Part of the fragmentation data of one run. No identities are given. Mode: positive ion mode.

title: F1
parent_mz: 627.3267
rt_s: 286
Mz: [627.327,625.317,609.320,485.242,484.237,344.165,180.099,136.072,129.100,120.077]
I: [905,541,520,500,999,580,779,516,515,503]

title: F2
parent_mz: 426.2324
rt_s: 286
Mz: [313.149,234.164,233.159,180.100,166.081,164.069,130.060,121.083,120.079,110.073]
I: [180,89,327,415,118,97,79,77,999,77]

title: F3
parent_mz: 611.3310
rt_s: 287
Mz: [611.330,487.251,486.250,471.258,470.255,346.176,345.174,344.164,343.157,166.082]
I: [860,199,612,220,650,201,999,172,142,82]

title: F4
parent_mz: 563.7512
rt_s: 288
Mz: [497.207,237.118,235.112,229.149,226.147,180.097,136.073,129.097,120.078,110.069]
I: [306,999,620,313,330,547,703,282,554,584]

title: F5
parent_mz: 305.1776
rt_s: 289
Mz: [230.112,180.096,174.085,166.081,164.065,152.067,150.051,138.088,124.072,122.057]
I: [248,999,228,388,216,192,207,325,425,398]

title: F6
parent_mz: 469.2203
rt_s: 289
Mz: [469.221,455.190,454.192,453.190,425.195,347.161,345.167,180.097,156.074,120.076]
I: [999,47,123,257,105,85,48,111,95,61]

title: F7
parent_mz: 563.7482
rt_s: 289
Mz: [237.116,235.112,229.149,187.101,180.097,166.082,159.087,136.071,129.099,120.077]
I: [557,466,999,384,890,472,436,704,384,734]

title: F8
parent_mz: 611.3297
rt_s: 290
Mz: [611.328,487.251,486.248,472.258,471.255,470.253,346.175,345.172,166.081,142.082]
I: [996,238,612,73,297,979,228,999,86,66]

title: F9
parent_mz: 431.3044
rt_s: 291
Mz: [431.304,315.221,304.189,303.187,297.212,285.175,267.165,177.157,149.128,135.113]
I: [999,205,151,322,195,212,234,202,313,156]

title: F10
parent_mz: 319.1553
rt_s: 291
Mz: [194.074,176.065,166.081,149.076,148.071,138.087,136.072,135.062,134.054,106.062]
I: [484,360,646,191,999,150,146,170,228,221]

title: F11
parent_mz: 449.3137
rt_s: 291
Mz: [432.306,431.304,315.222,303.187,285.178,267.168,180.095,177.158,163.142,149.128]
I: [267,999,244,237,177,93,109,198,129,234]

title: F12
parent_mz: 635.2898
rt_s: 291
Mz: [635.295,633.322,510.210,468.232,344.160,343.155,180.096,164.062,136.071,120.076]
I: [155,629,106,91,429,999,183,135,100,99]

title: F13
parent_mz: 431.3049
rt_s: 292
Mz: [431.301,344.172,308.163,303.188,269.182,193.092,180.094,149.129,143.081,121.097]
I: [999,450,407,487,438,419,547,392,398,396]

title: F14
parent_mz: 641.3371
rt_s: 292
Mz: [610.323,609.317,565.286,485.236,484.233,469.238,468.236,344.166,343.159,180.097]
I: [427,999,352,338,830,331,932,857,457,552]

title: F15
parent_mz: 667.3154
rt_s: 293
Mz: [636.293,635.291,468.230,467.230,466.222,373.161,343.157,180.098,129.101,120.076]
I: [239,515,574,946,999,173,192,317,176,227]

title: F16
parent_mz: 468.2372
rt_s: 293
Mz: [468.242,345.168,344.164,343.154,327.174,285.154,180.095,156.071,150.052,126.092]
I: [124,229,999,186,81,128,227,78,83,86]

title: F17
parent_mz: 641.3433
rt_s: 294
Mz: [639.319,638.317,513.233,470.253,469.248,468.243,346.172,345.170,344.166,343.158]
I: [262,473,153,206,121,103,186,822,999,300]

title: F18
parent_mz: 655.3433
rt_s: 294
Mz: [655.340,653.340,652.840,652.331,344.160,343.163,305.153,180.100,129.100,120.079]
I: [999,257,216,145,128,113,137,298,150,156]

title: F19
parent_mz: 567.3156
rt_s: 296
Mz: [567.318,470.262,443.231,442.232,346.176,345.180,180.100,171.112,166.085,136.074]
I: [544,397,251,665,153,999,348,135,210,202]

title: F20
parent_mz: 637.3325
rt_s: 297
Mz: [637.331,512.245,470.266,469.262,345.180,344.178,343.170]
I: [271,122,49,128,213,999,345]

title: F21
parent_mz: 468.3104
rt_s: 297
Mz: [468.312,345.177,344.175,343.167,285.164,199.181,180.102,156.077,120.081,110.073]
I: [139,363,999,154,201,94,144,351,96,220]

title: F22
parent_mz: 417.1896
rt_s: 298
Mz: [295.121,294.119,234.154,234.096,189.077,188.074,174.130,146.062,130.067,107.051]
I: [79,573,125,193,147,999,65,188,334,617]

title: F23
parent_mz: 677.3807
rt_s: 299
Mz: [677.379,675.372,674.873,261.132,229.150,215.144,180.105,159.093,129.104,120.084]
I: [999,150,196,149,157,151,412,158,296,195]

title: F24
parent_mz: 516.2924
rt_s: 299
Mz: [357.187,344.182,335.157,229.160,201.126,188.074,180.104,159.093,129.102,120.086]
I: [392,370,324,547,369,380,999,353,353,404]

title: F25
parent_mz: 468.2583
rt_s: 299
Mz: [346.190,345.188,344.178,343.173,285.164,180.105,166.088,156.079,152.072,126.093]
I: [130,999,172,52,114,166,168,50,59,42]

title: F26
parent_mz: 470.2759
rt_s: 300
Mz: [470.276,346.192,345.189,344.181,285.165,180.105,178.089,166.090,126.094]
I: [424,260,999,72,89,88,44,183,45]

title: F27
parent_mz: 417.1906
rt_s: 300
Mz: [294.119,253.142,234.095,189.076,188.074,180.105,146.063,144.085,130.068,107.051]
I: [522,142,163,140,999,137,190,148,319,509]

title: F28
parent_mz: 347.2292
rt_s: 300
Mz: [347.229,330.225,329.218,191.110,180.103,173.100,145.103,131.087,120.084,119.089]
I: [999,248,898,350,285,904,372,318,288,298]

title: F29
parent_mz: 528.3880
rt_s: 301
Mz: [284.202,245.191,229.162,215.145,185.131,180.105,166.092,157.136,136.077,120.083]
I: [637,330,303,388,999,916,440,709,327,637]

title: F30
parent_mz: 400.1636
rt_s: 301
Mz: [344.176,180.106,168.108,144.085,136.074,133.103,130.067,129.103,126.095,120.085]
I: [358,999,334,331,573,368,544,358,465,665]

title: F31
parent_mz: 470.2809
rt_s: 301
Mz: [470.281,346.195,345.192,344.183,285.169,180.108,178.092,166.092,156.082,126.095]
I: [362,230,999,117,87,96,41,207,60,78]

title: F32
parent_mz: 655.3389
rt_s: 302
Mz: [655.339,470.275,469.274,468.263,464.231,345.188,344.183,343.176,180.107,129.105]
I: [380,73,132,221,132,156,603,999,189,81]

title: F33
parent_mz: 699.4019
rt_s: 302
Mz: [699.401,697.382,696.893,696.398,525.301,349.198,180.106,177.119,133.091,120.085]
I: [999,155,229,201,109,107,347,160,133,106]

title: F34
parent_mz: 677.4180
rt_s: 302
Mz: [555.297,431.201,430.205,338.135,303.171,206.085,180.107,133.090,129.108,120.085]
I: [384,999,486,485,425,366,607,678,434,466]

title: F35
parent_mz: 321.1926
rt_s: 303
Mz: [275.184,196.104,178.092,168.108,151.100,150.097,136.081,126.096,109.088,108.085]
I: [123,245,383,782,115,999,643,229,108,741]

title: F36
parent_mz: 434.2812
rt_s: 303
Mz: [434.281,432.366,309.192,291.180,263.184,194.112,181.111,180.109,168.108,126.094]
I: [726,457,813,497,999,499,318,680,748,350]

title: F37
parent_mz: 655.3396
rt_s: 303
Mz: [655.341,530.258,469.269,464.237,345.186,344.183,343.177,180.109,168.107,164.075]
I: [291,156,160,160,149,552,999,393,178,163]

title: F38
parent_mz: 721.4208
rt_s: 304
Mz: [721.417,718.909,718.415,403.194,321.194,303.182,180.107,178.091,177.114,133.092]
I: [999,180,225,175,279,288,307,151,169,155]

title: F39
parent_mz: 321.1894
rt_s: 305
Mz: [275.181,233.170,196.101,178.090,168.106,151.098,150.095,136.079,126.094,108.084]
I: [85,100,328,366,699,110,999,798,241,886]

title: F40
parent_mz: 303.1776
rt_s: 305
Mz: [181.111,180.106,162.096,152.073,138.094,136.079,121.092,120.084,110.102,108.082]
I: [113,999,90,73,224,75,130,148,53,67]

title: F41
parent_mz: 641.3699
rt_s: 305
Mz: [484.256,344.180,322.192,321.188,303.177,275.182,196.101,178.090,168.106,150.094]
I: [349,333,242,999,716,412,333,350,832,322]

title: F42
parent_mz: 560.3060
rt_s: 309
Mz: [316.127,299.099,288.131,271.106,245.184,225.099,216.101,170.059,159.091,130.065]
I: [999,391,540,289,333,339,906,463,771,547]

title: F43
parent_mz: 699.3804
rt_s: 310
Mz: [593.333,471.225,468.243,358.148,244.105,229.152,216.114,180.101,126.089,120.081]
I: [433,360,472,999,645,622,480,691,435,551]

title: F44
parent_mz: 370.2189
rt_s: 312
Mz: [343.162,233.161,180.100,169.103,168.100,164.067,151.096,150.090,126.090,108.081]
I: [416,321,657,225,999,251,259,616,553,535]

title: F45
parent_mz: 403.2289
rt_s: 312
Mz: [301.146,261.098,252.124,180.101,168.099,150.089,138.085,136.076,111.056,108.079]
I: [299,723,320,605,999,365,320,424,519,676]

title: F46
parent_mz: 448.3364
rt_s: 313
Mz: [448.338,431.328,430.327,383.289,274.221,273.217,256.210,255.209,180.099,161.130]
I: [222,282,999,97,70,493,65,195,84,306]

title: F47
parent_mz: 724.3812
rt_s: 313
Mz: [724.382,601.314,600.301,599.300,475.221,474.216,345.180,307.123,180.101,129.100]
I: [999,74,259,775,97,365,64,54,49,47]

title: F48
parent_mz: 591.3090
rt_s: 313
Mz: [591.308,493.256,468.245,467.234,466.228,345.176,344.168,343.161,298.162,180.097]
I: [995,341,999,320,621,626,699,642,677,367]

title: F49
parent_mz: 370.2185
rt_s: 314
Mz: [348.239,309.130,258.152,194.077,180.097,168.102,152.051,150.088,133.073,126.090]
I: [345,304,292,266,458,725,347,999,317,623]

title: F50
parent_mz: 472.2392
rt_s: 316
Mz: [348.159,347.155,345.176,303.166,181.103,180.100,168.063,124.074]
I: [53,199,60,192,125,999,71,56]

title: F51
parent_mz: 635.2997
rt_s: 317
Mz: [635.301,512.224,511.219,510.218,344.170,344.131,343.123,270.181,180.100,126.091]
I: [468,147,369,999,154,75,346,63,77,54]

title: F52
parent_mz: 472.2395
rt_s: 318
Mz: [470.262,347.156,346.177,345.176,344.164,303.166,181.102,180.099,168.064,166.083]
I: [123,186,60,185,57,220,128,999,131,66]

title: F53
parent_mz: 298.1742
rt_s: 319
Mz: [285.156,272.146,225.135,213.134,212.128,211.120,180.098,166.084,152.068,126.090]
I: [999,353,329,372,418,555,391,844,482,385]

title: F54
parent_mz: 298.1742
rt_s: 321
Mz: [285.156,225.135,213.136,212.127,211.120,180.099,178.083,166.083,152.069,126.090]
I: [999,325,373,366,290,349,311,966,304,450]

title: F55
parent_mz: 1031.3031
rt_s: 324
Mz: [773.438,772.435,596.341,595.344,471.260,257.158,245.133,201.123,173.127,129.101]
I: [370,337,432,999,303,341,337,324,958,452]

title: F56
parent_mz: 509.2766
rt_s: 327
Mz: [470.275,345.175,293.183,235.118,217.095,181.103,180.101,168.100,145.083,144.080]
I: [67,75,56,65,184,96,999,200,113,414]

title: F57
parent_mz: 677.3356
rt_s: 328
Mz: [324.106,321.136,289.152,245.125,227.102,215.134,180.100,166.084,126.093,120.080]
I: [443,500,586,547,441,494,999,535,418,475]

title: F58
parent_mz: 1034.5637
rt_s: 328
Mz: [642.867,473.276,423.216,344.204,245.130,243.131,201.122,180.101,173.128,129.102]
I: [316,349,497,567,318,290,409,337,999,670]

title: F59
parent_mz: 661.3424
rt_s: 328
Mz: [470.251,393.160,299.145,295.164,289.156,181.106,180.102,166.088,129.103,120.081]
I: [496,536,474,754,505,465,999,529,476,584]

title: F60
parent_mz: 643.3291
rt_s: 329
Mz: [610.332,503.260,502.254,484.243,466.228,393.161,377.168,359.155,303.168,180.102]
I: [369,416,999,578,393,364,633,379,406,739]

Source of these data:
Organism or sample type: Homo sapiens
Acquired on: maXis
Study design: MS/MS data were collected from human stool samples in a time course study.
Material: stool
Method: maXis instrument, MS/MS
Title: Human Stool Study from Human Stool
